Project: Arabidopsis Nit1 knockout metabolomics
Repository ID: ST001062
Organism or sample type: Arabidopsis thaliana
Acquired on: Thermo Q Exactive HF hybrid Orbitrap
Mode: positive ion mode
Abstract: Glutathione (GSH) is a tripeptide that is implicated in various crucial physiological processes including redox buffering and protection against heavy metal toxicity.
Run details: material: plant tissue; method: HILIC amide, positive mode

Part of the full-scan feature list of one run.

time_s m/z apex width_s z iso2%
458 128.0530 1.7e6 5 - -
458 69.0337 1.6e6 5 - -
458 333.1088 1.5e6 4 - -
458 236.1497 1.5e6 3 - -
458 117.0678 1.4e6 4 - -
458 148.0428 2.1e6 7 - -
458 87.0265 2.1e6 6 - -
458 302.0669 1.3e6 3 - -
458 86.0602 1.1e7 4 - -
458 158.0926 7.3e6 5 1 -
458 211.0692 3.0e6 4 - -
458 492.1673 1.9e6 2 - -
458 349.1110 1.8e6 4 - -
458 488.1413 1.4e6 3 - -
458 454.0997 1.4e6 3 - -
458 164.0200 1.4e6 6 - -
458 525.1232 1.3e6 4 - -
459 210.0376 1.0e7 2 1 -
459 250.0149 7.7e6 6 1 9
459 188.0556 3.1e6 3 - -
459 244.0796 2.7e6 3 - -
459 497.9942 2.0e6 6 - -
459 218.0461 1.6e6 3 - -
459 444.1152 1.2e6 3 - -
459 414.1047 9.5e6 3 1 -
459 197.0540 1.9e6 3 - -
459 225.0349 1.8e6 3 - -
459 238.0924 1.8e6 3 - -
459 127.0392 1.5e6 2 - -
459 257.1168 1.3e6 6 - -
460 383.1166 7.8e6 1 - -
460 145.0498 2.7e6 3 - -
460 368.0779 2.5e6 2 - -
460 85.0286 2.2e6 3 - -
460 180.0869 7.8e6 3 1 -
460 80.2772 4.5e6 2 - -
460 175.1405 3.3e6 2 - -
460 346.0962 3.2e6 3 - -
460 80.2787 2.4e6 2 - -
460 219.0267 2.3e6 1 - -
